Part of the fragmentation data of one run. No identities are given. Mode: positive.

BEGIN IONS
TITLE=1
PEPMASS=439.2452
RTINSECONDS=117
107.0854 1
119.0833 1
133.0663 1
135.0811 2
157.1015 1
161.1310 1
207.0999 2
263.1292 2
319.1937 100
320.2018 2
337.2058 13
379.2179 18
422.3635 1
439.2441 20
END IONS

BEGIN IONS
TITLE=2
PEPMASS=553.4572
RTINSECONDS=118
59.0623 2
81.0756 1
238.1670 2
312.1526 4
319.2017 3
359.2925 5
371.2358 16
433.1186 12
485.2490 11
497.0891 100
535.4184 4
536.2988 6
553.4557 33
END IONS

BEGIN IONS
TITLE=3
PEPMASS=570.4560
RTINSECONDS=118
89.0611 7
133.0866 13
177.1127 8
221.1387 2
239.1480 1
265.1646 1
283.1754 2
327.2001 3
353.2159 1
371.2277 58
553.4295 8
568.6364 1
570.4553 100
END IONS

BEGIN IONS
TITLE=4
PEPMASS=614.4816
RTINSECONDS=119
89.0612 6
133.0864 12
177.1125 8
221.1388 3
265.1638 1
283.1759 1
309.1898 1
327.2009 2
371.2268 2
397.2455 1
415.2535 50
597.4550 6
612.5087 1
614.4810 100
END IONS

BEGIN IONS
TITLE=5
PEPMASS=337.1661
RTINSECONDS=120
89.0608 6
112.9903 3
122.9757 7
124.9908 3
151.0972 17
152.1012 8
153.0225 5
156.9778 10
163.0033 5
165.0195 5
167.0399 4
170.9952 24
185.0105 10
209.0807 5
211.0254 4
225.0403 8
239.0582 6
279.0986 8
319.1954 15
320.2893 22
335.1503 12
337.1687 100
END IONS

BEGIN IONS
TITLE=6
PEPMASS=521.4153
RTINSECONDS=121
147.0210 8
184.0730 14
185.0735 8
195.0398 18
213.0504 28
259.0128 42
319.1940 5
401.1946 43
405.3775 5
461.1948 7
465.1807 100
467.3927 12
473.2651 9
476.3033 8
485.3934 7
492.3449 7
503.3138 4
503.3319 7
503.4116 37
504.2537 11
510.3571 16
521.4189 45
END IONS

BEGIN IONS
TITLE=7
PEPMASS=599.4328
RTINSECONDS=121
59.0633 6
163.1108 2
179.1036 3
179.1317 1
184.0742 2
203.1417 2
219.1776 5
319.1947 100
321.2535 3
337.2023 10
364.1682 5
371.2244 2
372.2283 4
435.1679 4
470.2259 5
477.1963 1
510.3367 2
510.3589 3
526.2820 4
526.3002 7
582.2701 1
599.4397 76
END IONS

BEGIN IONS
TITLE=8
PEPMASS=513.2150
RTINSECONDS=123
86.0968 1
104.1081 3
105.1121 2
124.9997 1
184.0747 11
185.0724 5
186.0786 6
187.0832 3
195.0306 1
250.9923 1
393.1776 2
457.1504 100
461.9652 1
495.3531 8
496.3923 1
496.4097 2
513.2138 35
END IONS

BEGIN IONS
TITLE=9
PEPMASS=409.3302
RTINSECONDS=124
57.0749 9
85.1043 8
135.1207 6
151.0766 13
165.0891 13
177.0840 6
177.0981 7
193.1233 9
195.0464 12
215.1389 6
215.1768 5
219.1429 10
229.1589 7
237.1505 12
247.1668 5
265.1776 13
279.1954 14
293.2301 6
335.2628 8
363.3082 6
373.3030 6
409.3304 100
END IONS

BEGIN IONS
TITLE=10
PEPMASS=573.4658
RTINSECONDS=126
89.0593 2
91.0663 2
133.0853 3
135.0895 2
177.1123 3
178.1194 2
179.1158 2
184.0718 2
195.0346 8
372.2318 3
372.2415 3
373.2326 22
374.2313 14
457.1525 3
513.1717 2
513.2085 5
513.2292 8
532.1786 1
555.4453 1
556.4281 3
556.4391 3
573.4655 100
END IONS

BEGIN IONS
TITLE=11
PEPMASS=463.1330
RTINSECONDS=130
207.0262 11
220.2169 15
223.0572 38
223.0722 15
225.0385 15
266.9935 16
281.0372 13
281.0540 100
297.0808 51
299.0562 15
342.0173 5
355.0688 32
371.0995 45
400.8785 5
430.0727 5
445.1259 5
END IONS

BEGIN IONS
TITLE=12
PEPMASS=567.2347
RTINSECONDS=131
59.0634 16
59.0816 2
297.1082 2
319.2025 2
419.1819 6
463.1647 2
489.3371 2
497.0841 1
507.1955 2
507.3259 3
513.4332 2
532.4424 5
549.4608 1
567.2347 100
END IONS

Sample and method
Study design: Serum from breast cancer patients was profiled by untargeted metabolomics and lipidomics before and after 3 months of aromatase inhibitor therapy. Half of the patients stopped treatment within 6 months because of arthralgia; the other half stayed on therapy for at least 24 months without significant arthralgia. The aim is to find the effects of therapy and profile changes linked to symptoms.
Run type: pooled QC
Method: positive mode
Project: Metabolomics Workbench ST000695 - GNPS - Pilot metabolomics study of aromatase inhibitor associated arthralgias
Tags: Metabolomics Workbench, ST000695, MS analysis
